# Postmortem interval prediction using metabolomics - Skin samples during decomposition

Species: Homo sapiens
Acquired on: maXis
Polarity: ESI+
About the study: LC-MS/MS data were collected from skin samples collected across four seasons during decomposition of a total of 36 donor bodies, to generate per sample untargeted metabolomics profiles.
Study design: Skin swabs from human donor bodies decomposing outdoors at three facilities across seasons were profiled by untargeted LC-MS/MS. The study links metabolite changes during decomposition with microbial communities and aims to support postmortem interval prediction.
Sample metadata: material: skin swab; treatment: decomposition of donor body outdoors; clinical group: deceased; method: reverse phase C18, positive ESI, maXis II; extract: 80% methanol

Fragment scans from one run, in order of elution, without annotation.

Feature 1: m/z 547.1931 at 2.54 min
339.113=6
338.107=21
337.104=100
233.071=10

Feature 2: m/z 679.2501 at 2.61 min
366.137=27
365.135=100
365.037=5
338.108=8
337.104=52
337.043=5

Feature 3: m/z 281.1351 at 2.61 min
281.136=100
279.135=6
269.943=4
267.053=9
265.239=8
265.213=6
265.151=12
265.106=7
264.154=8
255.026=4
249.066=6
247.238=13
247.134=5
245.108=5
239.069=7
237.179=9
221.072=6
209.176=5
199.160=5
197.071=7
195.146=11
191.103=6
183.025=7
179.108=5
175.106=7
175.074=6
171.136=11
171.083=5
163.149=5
163.073=4
143.140=8
125.040=10
124.061=12
120.090=8
107.088=8
97.099=6

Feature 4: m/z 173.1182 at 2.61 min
167.978=29
157.089=86
156.142=42
156.115=49
155.114=46
155.037=57
154.166=61
113.059=57
113.045=28
111.075=100
110.923=13
95.088=58
83.090=52
76.882=24

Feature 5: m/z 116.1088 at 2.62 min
116.108=100
115.093=19
115.040=15

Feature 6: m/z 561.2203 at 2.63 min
405.113=5
389.112=6
388.138=28
387.131=100
385.146=7
337.105=14
337.060=5
250.070=6
249.062=20
231.051=10
213.043=8
195.027=4

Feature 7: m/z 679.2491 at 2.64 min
366.131=15
365.136=100
338.104=9
337.104=46

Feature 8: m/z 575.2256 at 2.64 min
417.121=5
403.109=21
402.128=8
401.149=5
401.110=6
401.057=7
399.165=7
387.100=8
366.138=18
365.131=100
349.118=5
343.127=6
338.107=14
338.071=9
338.041=7
337.106=73
323.143=7
323.105=4
265.152=12
263.159=6
263.098=5
263.079=4
262.180=5
262.106=6
261.112=45
253.015=5
247.030=12
247.004=6
245.022=7
235.105=5
234.090=4
233.078=7
227.037=4
219.056=4
210.043=6
151.039=5

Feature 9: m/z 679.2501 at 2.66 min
366.138=19
365.136=100
338.110=8
337.103=48
337.054=6

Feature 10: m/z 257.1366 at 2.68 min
257.135=84
239.140=5
237.225=21
235.093=16
235.077=17
223.087=25
197.009=22
193.043=25
188.994=21
187.085=29
183.080=34
181.126=30
181.106=29
180.986=9
171.144=22
165.081=31
163.079=100
153.091=17
149.101=19
140.079=23
124.117=33
123.078=9
99.076=19
83.053=31

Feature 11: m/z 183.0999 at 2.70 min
183.098=100
167.108=13
165.082=5
161.981=1
159.970=2
136.075=3
119.087=6
109.097=6
107.092=5
83.045=7

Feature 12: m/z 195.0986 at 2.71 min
195.097=100
177.090=18
177.043=16
119.086=14
97.062=22
81.074=23

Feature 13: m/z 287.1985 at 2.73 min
285.276=44
285.183=50
285.074=100
270.133=41
269.180=65
269.086=39
259.099=49
251.169=44
245.072=50
242.183=74
241.187=37
241.069=41
240.167=47
239.128=54
235.136=44
235.076=75
223.187=47
215.064=44
213.196=65
199.051=62
196.135=53
189.115=45
185.060=76
175.112=58
173.101=39
171.102=77
170.116=44
139.076=47
129.058=39
125.101=56
123.088=57
112.076=62
111.120=39
109.032=54
101.066=72
97.105=53

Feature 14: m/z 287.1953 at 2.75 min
287.197=100
285.207=9
285.133=23
285.004=7
270.189=7
253.160=14
251.170=7
245.049=8
242.166=8
241.199=7
241.114=7
235.178=11
235.124=11
231.028=9
229.036=8
228.178=9
227.065=7
223.084=10
215.063=9
211.031=6
199.068=9
197.121=7
191.111=10
189.118=15
183.145=8
171.086=8
170.075=7
153.094=7
142.046=8
127.103=7
125.091=9
124.109=10
115.048=8
105.008=7
101.057=12
97.061=10

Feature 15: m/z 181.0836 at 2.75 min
159.975=62
121.100=100

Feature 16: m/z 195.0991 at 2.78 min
195.098=100
177.095=38
177.045=10
177.026=13
167.098=19
163.082=9
159.081=23
159.024=8
140.919=16
139.110=12
133.064=11
105.068=19
97.062=16
97.029=14

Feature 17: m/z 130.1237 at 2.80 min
130.122=100
101.055=14

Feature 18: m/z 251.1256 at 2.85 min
251.124=100
249.113=6
247.076=3
235.811=2
235.133=3
233.172=4
233.118=3
233.098=3
232.160=1
231.074=3
227.044=4
222.959=2
221.115=3
219.085=3
206.097=5
202.098=3
199.078=4
197.144=4
189.100=2
175.099=4
173.133=3
159.110=2
135.144=1
135.076=3
133.054=3
99.041=5

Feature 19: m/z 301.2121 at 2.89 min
301.212=100
285.116=6
284.150=11
283.202=9
283.180=10
282.096=9
276.241=8
273.083=13
273.071=10
268.164=7
267.159=11
266.189=6
260.214=6
257.063=6
256.220=5
251.077=6
248.813=7
246.071=6
241.208=5
237.181=7
236.002=7
234.076=7
222.125=8
216.126=5
196.166=5
195.102=5
191.116=9
182.095=6
181.983=6
164.081=6
163.060=5
149.072=5
146.079=6
145.104=5
125.099=9
97.102=6

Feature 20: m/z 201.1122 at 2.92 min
201.109=100
185.118=6
184.106=15
183.125=15
183.102=25
183.044=15
176.980=23
167.108=12
154.121=14
146.969=3
137.100=24
128.982=16
126.098=14
123.037=20
120.074=12
101.015=9
95.089=41
86.056=13

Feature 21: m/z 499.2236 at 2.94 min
497.187=5
496.246=5
343.111=8
338.112=26
337.107=100
283.118=5
267.162=4
267.062=4
261.108=6
232.047=5
185.112=9
182.065=5
182.046=6
181.048=18

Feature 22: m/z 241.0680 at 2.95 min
241.070=100
225.154=8
225.125=10
223.170=7
223.120=6
223.086=11
223.040=7
207.131=3
203.061=10
201.190=8
195.203=7
195.146=9
181.033=9
165.077=17
164.080=21
163.114=10
163.071=9
162.998=3
161.094=11
149.101=7
141.089=10
139.117=11
125.092=7
115.047=7
106.038=6
91.055=11

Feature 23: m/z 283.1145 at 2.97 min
267.111=55
265.257=41
261.032=47
247.241=100
247.170=75
247.135=55
245.112=61
230.025=39
225.106=40
223.129=34
209.200=41
207.105=42
199.178=33
191.180=41
185.141=33
178.081=52
177.154=39
169.158=51
169.127=44
167.143=38
167.061=51
149.134=38
149.068=41
143.107=43
137.056=51
129.092=50
125.092=52
110.107=70
106.040=53
105.048=64
105.029=62
99.048=59
99.022=47
97.066=88
95.089=79
95.051=86

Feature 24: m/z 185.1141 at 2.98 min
185.115=100
181.956=3
167.142=4
167.083=2
166.166=2
161.976=2
149.073=2
130.125=2
105.016=1
93.064=3

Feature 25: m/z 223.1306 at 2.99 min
209.026=82
193.015=77
188.097=72
158.112=72
149.086=100
145.060=88
134.017=71
86.081=28

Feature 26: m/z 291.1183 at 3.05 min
291.122=100
289.186=6
289.139=6
289.080=6
284.007=10
273.167=8
273.118=7
272.148=8
271.115=4
268.093=9
267.065=7
263.268=2
251.118=7
234.073=9
233.086=4
232.173=6
220.890=5
208.995=8
190.961=7
189.111=7
159.059=5
157.079=3
121.067=6

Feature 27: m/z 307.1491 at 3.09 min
305.194=8
305.168=6
305.136=100
291.180=6
289.265=11
289.124=11
271.173=18
271.078=10
265.147=8
263.080=10
249.137=9
249.089=18
248.115=10
245.072=10
228.170=13
228.069=9
227.127=22
218.124=8
213.087=11
209.046=14
205.057=19
194.128=11
181.192=10
166.040=13
161.102=18
141.076=10
139.081=16
129.079=21
109.028=12
93.070=15

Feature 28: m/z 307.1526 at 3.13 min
307.151=100
305.159=2
305.135=2
303.190=1
291.206=3
291.153=2
291.121=2
290.149=2
289.137=7
287.102=2
285.065=5
276.753=2
275.050=3
271.729=2
271.103=1
263.070=4
257.077=1
255.107=1
240.150=1
229.161=1
228.124=3
209.040=2
199.962=3
187.104=3
185.006=2
167.073=2
164.104=2
163.081=1
160.091=3
156.003=2
151.071=2
151.035=2
147.053=2
125.104=1
113.061=2
99.043=2

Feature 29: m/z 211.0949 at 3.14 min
211.091=100
197.927=4
196.135=3
195.137=2
194.082=2
193.135=3
175.117=4
169.109=3
160.976=3
150.067=4
149.062=45
126.062=4
123.024=3
109.096=3
107.072=5
105.071=3
105.034=16
105.006=3
98.987=7
95.088=3

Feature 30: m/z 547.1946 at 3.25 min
338.106=16
337.104=100
233.077=13

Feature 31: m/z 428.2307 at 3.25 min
426.726=33
426.251=41
425.716=39
417.734=41
409.267=36
407.178=34
391.205=32
373.189=50
355.107=37
339.138=39
323.027=43
311.230=45
293.217=100
273.078=87
259.084=41
247.112=37
234.062=40
233.080=93
229.051=41
227.209=45
219.168=33
217.087=61
212.963=48
207.105=35
207.063=33
206.756=42
202.098=33
195.018=54
175.077=34
167.066=36
163.079=46
149.049=33
133.086=41
130.065=35
107.085=38
99.067=34

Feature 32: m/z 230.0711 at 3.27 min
230.071=69
225.064=9
215.021=41
213.101=10
212.099=41
212.058=4
211.086=7
207.044=12
197.011=34
196.982=4
181.043=7
179.005=11
160.992=20
151.074=5
150.063=44
149.062=30
106.038=20
105.034=100

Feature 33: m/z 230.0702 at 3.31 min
225.064=16
219.051=12
215.991=12
215.022=100
214.118=12
213.146=15
213.105=33
212.091=60
211.139=11
207.048=12
199.152=11
197.117=12
197.002=34
196.981=13
196.106=15
195.099=11
193.132=18
193.112=16
187.146=17
185.119=36
183.110=15
178.996=14
173.118=15
168.110=21
167.103=11
160.994=40
153.127=13
150.067=81
149.094=22
149.055=57
144.983=16
121.971=27
115.038=18
110.068=12
105.034=77
89.062=15

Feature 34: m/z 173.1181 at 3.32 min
173.120=100
155.102=13
150.017=4
110.129=1
110.091=4
109.098=29
98.056=7
93.070=7

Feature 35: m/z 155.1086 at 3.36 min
137.967=6
137.095=16
137.076=6
127.118=5
119.088=6
119.078=5
112.084=4
111.073=10
110.101=6
109.101=100
108.991=6
107.086=7
105.038=9
95.087=18
92.062=6
81.068=6

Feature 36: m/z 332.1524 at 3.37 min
330.232=7
330.171=5
315.126=9
314.174=7
311.116=5
295.177=4
267.089=5
259.175=4
214.134=5
174.055=5
173.112=8
159.078=5
150.062=18
149.059=100
149.014=10
143.036=4
105.035=15

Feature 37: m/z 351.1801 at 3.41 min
351.181=100
349.187=6
349.154=13
335.104=5
331.176=5
307.318=5
307.144=11
295.136=5
293.119=5
289.211=5
285.150=4
284.149=5
267.161=4
266.105=7
265.148=5
255.107=5
251.087=5
250.096=9
238.043=5
235.092=29
219.098=4
211.026=6
209.066=10
207.068=5
206.080=6
204.106=5
190.084=5
187.075=6
181.085=5
179.104=5
151.074=5
150.958=6
149.059=5
148.085=7
137.100=7
125.097=5

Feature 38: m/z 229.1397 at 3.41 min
229.141=24
225.078=7
215.027=11
214.113=18
213.141=11
213.094=14
212.095=7
211.789=4
211.135=8
211.098=52
211.044=7
210.167=7
195.124=9
182.130=9
175.113=13
173.048=9
150.064=12
149.060=100
149.029=14
149.007=7
136.995=8
133.103=6
109.101=12
105.033=36

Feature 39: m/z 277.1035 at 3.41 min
277.103=100
275.116=7
275.084=10
265.104=7
261.137=13
259.202=9
259.149=6
258.015=10
257.118=10
250.104=7
248.028=8
241.127=5
239.175=8
237.108=12
235.067=15
232.171=25
226.123=5
226.104=10
223.169=8
219.086=15
215.022=10
205.156=11
190.117=9
187.973=8
181.122=11
179.071=10
178.997=11
163.066=9
162.069=11
161.051=11
159.123=15
144.073=11
125.064=9
121.095=14
105.033=9
95.090=10

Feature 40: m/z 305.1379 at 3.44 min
305.136=100
303.239=13
303.164=9
303.140=4
291.194=6
289.142=13
288.179=3
287.184=11
286.192=9
284.032=8
282.291=10
269.177=14
267.121=14
261.194=9
247.070=11
243.153=11
243.041=3
233.130=10
228.130=3
225.040=19
223.795=5
222.212=4
220.097=16
218.111=11
207.020=5
205.120=14
204.057=12
189.034=13
186.152=11
185.161=16
181.121=6
172.140=11
157.075=10
105.036=33
100.111=21
98.099=10
